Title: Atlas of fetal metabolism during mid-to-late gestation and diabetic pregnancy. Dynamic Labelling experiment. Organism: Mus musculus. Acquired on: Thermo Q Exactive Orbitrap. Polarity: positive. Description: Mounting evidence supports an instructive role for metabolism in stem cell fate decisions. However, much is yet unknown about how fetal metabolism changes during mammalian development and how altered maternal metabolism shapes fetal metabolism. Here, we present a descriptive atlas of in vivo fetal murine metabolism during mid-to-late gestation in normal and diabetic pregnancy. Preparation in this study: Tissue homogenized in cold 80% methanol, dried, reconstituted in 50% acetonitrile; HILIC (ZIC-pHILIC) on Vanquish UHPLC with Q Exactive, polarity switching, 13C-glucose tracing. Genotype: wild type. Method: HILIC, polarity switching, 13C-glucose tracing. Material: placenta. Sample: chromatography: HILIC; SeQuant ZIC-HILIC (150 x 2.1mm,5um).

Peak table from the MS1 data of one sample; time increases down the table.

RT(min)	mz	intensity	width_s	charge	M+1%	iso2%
2.07	205.064	5.7e4	10	-	-	-
2.07	190.107	5.4e4	23	-	-	-
2.07	202.180	4.8e4	55	-	-	-
2.07	219.133	4.7e4	10	-	-	-
2.07	158.081	3.5e4	13	-	-	-
2.07	166.974	3.2e4	33	-	-	-
2.07	186.123	3.2e4	30	-	-	-
2.07	215.138	2.8e4	10	-	-	-
2.07	160.042	2.7e4	10	-	-	-
2.07	112.087	2.4e4	94	-	-	-
2.07	185.128	2.4e4	10	-	-	-
2.07	126.091	2.3e4	27	-	-	-
2.07	125.107	2.2e4	100	-	-	-
2.13	141.113	3.3e4	84	-	-	-
2.13	213.094	2.9e4	30	-	-	-
2.13	194.117	2.8e4	37	-	-	-
2.13	120.102	2.5e4	126	-	-	-
2.13	552.808	1.5e4	13	-	-	-
2.13	128.070	1.4e4	64	-	-	-
2.13	362.022	1.2e4	17	-	-	-
2.13	357.988	1.0e4	24	-	-	-
2.13	130.065	1.0e4	27	-	-	-
2.13	147.080	9.2e3	17	-	-	-
2.13	317.996	9.0e3	20	-	-	-
2.18	202.107	7.9e4	17	-	-	-
2.18	146.060	3.3e4	10	-	-	-
2.18	184.096	3.2e4	23	-	-	-
2.18	115.095	2.9e4	17	-	-	-
2.18	106.065	1.8e4	13	-	-	-
2.18	301.292	1.5e4	13	-	-	-
2.18	233.091	1.3e4	20	-	-	-
2.18	204.032	1.2e4	24	-	-	-
2.18	264.081	8.8e3	17	-	-	-
2.18	290.883	8.0e3	17	-	-	-
2.18	183.112	7.3e3	24	-	-	-
2.18	84.081	7.3e3	97	-	-	-
2.18	438.831	7.0e3	20	-	-	-
2.23	300.179	1.1e4	58	-	-	-
2.23	212.022	9.9e3	20	-	-	-
2.23	121.039	9.5e3	38	-	-	-
2.23	117.066	7.7e3	84	-	-	-
2.30	198.052	4.3e4	13	-	-	-
2.30	208.154	3.0e4	34	-	-	-
2.30	222.052	2.0e4	13	-	-	-
2.30	332.867	1.7e4	51	-	-	-
2.30	112.051	1.6e4	24	-	-	-
2.30	398.839	1.4e4	51	-	-	-
2.30	254.101	5.9e3	51	-	-	-
2.30	334.864	4.8e3	38	-	-	-
2.30	168.113	3.9e3	17	-	-	-
2.35	144.982	6.9e4	116	-	-	-
2.35	134.081	3.3e4	24	-	-	-
2.35	146.980	3.1e4	27	-	-	-
2.35	292.875	2.7e4	51	-	-	-
2.35	169.059	1.9e4	48	-	-	-
2.35	226.904	1.5e4	55	-	-	-
2.35	113.109	1.5e4	20	-	-	-
2.35	294.872	9.6e3	51	-	-	-
2.35	186.912	6.2e3	41	-	-	-
2.35	101.079	5.6e3	24	-	-	-
2.35	161.096	4.3e3	17	-	-	-
2.41	136.061	6.4e4	24	-	-	-
2.41	220.132	8.1e3	71	-	-	-
2.47	86.060	4.9e4	51	-	-	-
2.47	124.087	3.0e4	24	-	-	-
2.47	161.092	2.1e4	38	-	-	-
2.47	284.862	6.6e3	38	-	-	-
2.47	286.859	5.6e3	31	-	-	-
2.52	154.049	4.5e4	21	1	13	-
2.52	287.060	4.7e3	14	-	-	-
2.58	127.050	5.6e4	31	-	-	-
2.58	123.049	4.3e4	17	-	-	-
2.58	123.062	3.4e4	21	-	-	-
2.58	125.071	3.3e4	28	-	-	-
2.58	112.108	3.1e4	38	-	-	-
2.58	123.069	2.6e4	21	-	-	-
2.58	112.118	9.2e3	113	-	-	-
2.58	154.097	7.7e3	27	-	-	-
2.58	335.195	7.7e3	103	-	-	-
2.58	112.124	5.7e3	61	-	-	-
2.58	390.826	4.9e3	31	-	-	-
2.58	294.032	4.8e3	24	-	-	-
2.58	118.068	4.2e3	38	-	-	-
2.64	154.049	7.2e4	20	1	8	-
2.64	136.039	5.8e4	24	-	-	-
2.64	206.081	3.1e4	28	-	-	-
2.64	119.060	2.4e4	17	-	-	-
2.64	175.047	2.1e4	27	-	-	-
2.64	79.041	1.9e4	14	-	-	-
2.64	80.948	1.3e4	45	-	-	-
2.64	140.959	8.2e3	41	-	-	-
2.64	252.108	7.8e3	24	-	-	-
2.64	125.082	7.4e3	51	-	-	-
2.64	229.031	6.8e3	17	-	-	-
2.64	112.105	6.7e3	91	-	-	-
2.64	108.044	5.6e3	24	-	-	-
2.69	95.086	8.1e4	60	-	-	-
2.69	221.169	3.5e4	17	2	25	-
2.69	170.092	2.6e4	38	-	-	-
2.69	113.109	2.2e4	47	-	-	-
2.69	80.050	1.8e4	21	-	-	-
2.69	123.064	1.8e4	17	-	-	-
2.69	96.045	1.0e4	24	-	-	-
2.69	97.040	1.0e4	20	-	-	-
2.69	114.128	8.3e3	64	-	-	-
2.69	350.833	8.1e3	28	-	-	-
2.69	302.304	7.9e3	17	-	-	-
2.69	265.078	7.6e3	28	-	-	-
2.69	176.029	7.0e3	51	-	-	-
2.69	314.016	5.8e3	48	-	-	-
2.69	128.143	5.3e3	21	-	-	-
2.69	90.018	5.1e3	30	-	-	-
2.69	415.209	4.4e3	57	-	-	-
2.69	354.283	3.9e3	28	-	-	-
2.75	124.039	2.6e4	44	-	-	-
2.75	112.117	1.5e4	123	-	-	-
2.75	292.034	1.0e4	48	-	-	-
2.75	112.099	6.7e3	81	-	-	-
2.75	123.091	5.6e3	35	-	-	-
2.75	156.064	4.9e3	48	-	-	-
2.75	250.044	4.3e3	17	-	-	-
2.75	283.173	3.9e3	24	-	-	-
2.81	112.108	3.5e4	41	-	-	-
2.81	147.076	2.2e4	31	-	-	-
2.81	250.092	1.0e4	24	-	-	-
2.81	148.982	9.2e3	21	-	-	-
2.81	156.948	6.6e3	27	-	-	-
2.81	82.945	5.8e3	34	-	-	-
2.81	193.108	4.2e3	20	-	-	-
2.81	101.071	3.2e3	24	-	-	-
2.87	168.065	5.5e4	30	1	9	-
2.87	150.054	3.4e4	30	-	-	-
2.87	318.299	7.1e3	14	-	-	-
2.87	112.125	5.3e3	30	-	-	-
2.87	256.058	5.1e3	50	-	-	-
2.87	115.050	4.3e3	17	-	-	-
2.92	134.081	3.8e4	27	-	-	-
2.92	169.060	1.3e4	50	-	-	-
2.92	235.012	9.2e3	48	-	-	-
2.92	178.053	8.9e3	64	-	-	-
2.92	213.030	8.8e3	47	-	-	-
2.92	280.153	8.6e3	51	-	-	-
2.92	267.008	6.2e3	27	-	-	-
2.92	170.081	6.1e3	69	-	-	-
2.92	200.091	6.0e3	67	-	-	-
2.98	88.076	8.5e4	47	-	-	-
2.98	132.065	5.6e4	70	-	-	-
2.98	95.061	3.6e4	104	-	-	-
2.98	243.102	1.3e4	30	-	-	-
2.98	188.037	1.2e4	40	-	-	-
2.98	254.116	8.6e3	27	-	-	-
2.98	206.117	7.4e3	30	-	-	-
2.98	346.221	7.1e3	77	-	-	-
2.98	174.148	6.6e3	30	-	-	-
2.98	245.026	5.3e3	27	-	-	-
2.98	87.056	5.1e3	61	-	-	-
2.98	144.138	4.4e3	40	-	-	-
2.98	220.181	3.9e3	53	-	-	-
2.98	146.165	3.8e3	27	-	-	-
3.04	244.153	4.7e4	44	1	14	-
3.04	266.138	4.4e4	47	1	20	-
3.04	106.086	2.9e4	27	-	-	-
3.04	171.076	2.4e4	64	-	-	-
3.04	154.061	2.2e4	30	-	-	-
3.04	215.048	1.9e4	40	-	-	-
3.04	211.996	1.8e4	30	-	-	-
3.04	182.055	1.5e4	47	-	-	-
3.04	319.164	1.4e4	40	-	-	-
3.04	245.058	1.3e4	57	-	-	-
3.04	109.032	1.1e4	17	-	-	-
3.04	248.127	1.0e4	34	-	-	-
3.04	308.084	6.1e3	20	-	-	-
3.04	220.106	6.1e3	17	-	-	-
3.04	176.091	5.8e3	70	-	-	-
3.04	132.011	5.7e3	27	-	-	-
3.04	143.081	5.2e3	20	-	-	-
3.04	185.092	4.8e3	27	-	-	-
3.04	302.158	4.2e3	46	-	-	-
3.04	371.022	3.5e3	27	-	-	-
3.09	90.055	5.0e4	57	-	-	-
3.09	168.032	1.0e4	30	-	-	-
3.09	273.044	9.3e3	20	-	-	-
3.09	117.055	9.2e3	23	-	-	-
3.09	290.195	7.8e3	71	-	-	-
3.09	255.144	6.8e3	23	-	-	-
3.09	182.048	6.3e3	51	-	-	-
3.09	445.163	6.1e3	27	-	-	-
3.09	218.110	5.4e3	107	-	-	-
3.09	286.102	4.9e3	20	-	-	-
3.09	141.102	4.7e3	27	-	-	-
3.14	121.084	7.3e4	13	-	-	-
3.14	103.054	6.2e4	13	-	-	-
3.14	126.022	2.3e4	37	-	-	-
3.14	239.102	2.3e4	26	-	-	-
3.14	162.997	1.6e4	27	-	-	-
3.14	305.084	1.3e4	30	-	-	-
3.14	312.129	1.3e4	30	-	-	-
3.14	288.179	1.1e4	50	-	-	-
3.14	232.141	8.2e3	36	-	-	-
3.14	237.086	5.5e3	30	-	-	-
